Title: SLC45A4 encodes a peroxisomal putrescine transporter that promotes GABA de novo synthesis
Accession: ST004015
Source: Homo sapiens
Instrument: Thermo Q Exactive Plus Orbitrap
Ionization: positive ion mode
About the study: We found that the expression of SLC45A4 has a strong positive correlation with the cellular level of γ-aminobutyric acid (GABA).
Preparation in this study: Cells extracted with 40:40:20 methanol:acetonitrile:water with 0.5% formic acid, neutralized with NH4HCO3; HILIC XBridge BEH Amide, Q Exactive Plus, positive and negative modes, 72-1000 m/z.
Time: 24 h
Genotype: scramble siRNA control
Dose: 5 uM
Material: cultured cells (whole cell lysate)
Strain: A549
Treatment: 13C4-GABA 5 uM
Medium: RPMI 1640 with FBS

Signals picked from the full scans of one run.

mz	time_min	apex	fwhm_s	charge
211.012	8.90	9.2e4	18	-
129.066	8.90	7.3e4	9	-
300.062	8.90	7.2e4	6	-
142.035	8.90	6.0e4	2	-
351.132	8.90	5.9e4	7	-
148.096	8.90	5.9e4	9	-
261.053	8.90	5.4e4	7	-
352.127	8.90	5.2e4	5	-
315.072	8.90	4.4e4	6	-
344.031	8.90	3.6e4	2	-
297.062	8.90	3.2e4	4	-
324.105	8.90	9.6e4	7	-
420.278	8.90	7.8e4	99	-
304.059	8.90	7.7e4	7	-
311.098	8.90	6.6e4	7	-
982.184	8.90	5.2e4	6	-
235.912	8.90	5.1e4	8	-
164.007	8.90	4.4e4	11	-
224.128	8.90	4.3e4	188	-
402.210	8.90	3.1e4	86	-
179.048	8.91	2.0e5	7	-
239.665	8.91	8.4e4	46	-
290.700	8.91	5.1e4	5	-
233.914	8.91	4.8e4	8	-
369.004	8.91	4.6e4	8	-
288.064	8.91	1.3e5	6	-
277.048	8.91	1.2e5	9	-
162.008	8.91	1.2e5	10	-
659.139	8.91	1.1e5	10	1
260.070	8.91	8.3e4	7	-
133.133	8.91	7.9e4	186	-
499.579	8.91	6.4e4	5	-
313.058	8.91	6.3e4	7	-
960.203	8.91	6.1e4	5	-
449.336	8.91	6.1e4	43	-
445.383	8.91	4.2e4	103	-
332.052	8.91	3.9e4	6	-
348.979	8.91	3.6e4	19	-
208.990	8.91	3.2e4	27	-
166.667	8.92	2.9e5	63	-
316.057	8.92	2.3e5	7	-
339.096	8.92	1.9e5	9	-
675.102	8.92	1.6e5	9	1
322.070	8.92	1.3e5	10	-
390.081	8.92	1.3e5	10	-
328.056	8.92	1.2e5	7	-
149.013	8.92	1.1e5	12	-
630.184	8.92	1.1e5	6	1
233.059	8.92	9.9e4	6	-
332.031	8.92	9.3e4	6	-
276.064	8.92	8.7e4	8	-
259.038	8.92	8.1e4	8	-
115.118	8.92	8.0e4	58	-
361.057	8.92	7.9e4	13	-
336.132	8.92	7.7e4	5	-
85.077	8.92	6.7e4	731	-
668.131	8.92	5.5e4	8	-
151.011	8.92	5.5e4	10	-
189.019	8.92	4.4e4	14	-
176.103	8.92	4.4e4	7	-
340.160	8.92	4.1e4	6	-
292.059	8.92	4.0e4	4	-
286.048	8.92	3.4e4	3	-
316.036	8.92	3.4e4	2	-
652.167	8.92	7.0e4	7	-
162.022	8.92	5.1e4	5	-
325.096	8.92	4.1e4	6	-
266.196	8.92	3.6e4	6	-
135.080	8.92	3.4e4	2	-
320.138	8.92	3.2e4	6	-
339.133	8.93	1.8e5	7	-
289.048	8.93	1.6e5	6	-
387.064	8.93	1.3e5	10	-
290.198	8.93	1.2e5	7	-
258.054	8.93	5.2e4	6	-
355.090	8.93	4.9e4	8	-
386.067	8.93	3.8e4	5	-
185.045	8.93	3.2e4	25	-
340.080	8.94	9.4e4	13	-
154.645	8.94	6.8e4	13	-
293.090	8.94	6.7e4	7	-
350.216	8.94	4.0e4	14	-
101.116	8.94	3.8e4	69	-
188.091	8.94	3.6e4	670	-
296.242	8.94	3.1e4	22	-
158.996	8.94	1.3e5	57	-
174.149	8.94	1.1e5	70	-
92.071	8.94	7.7e4	145	-
183.061	8.94	7.7e4	61	-
159.185	8.94	5.1e4	34	-
327.063	8.94	3.8e4	6	-
352.042	8.94	3.1e4	16	-
114.128	8.95	1.2e5	60	-
89.079	8.95	5.6e4	654	-
691.067	8.95	4.6e4	8	-
265.177	8.95	3.9e4	61	-
485.032	8.95	3.8e4	12	-
199.039	8.96	2.3e5	45	-
386.277	8.96	1.7e5	14	-
390.227	8.96	1.6e5	14	-
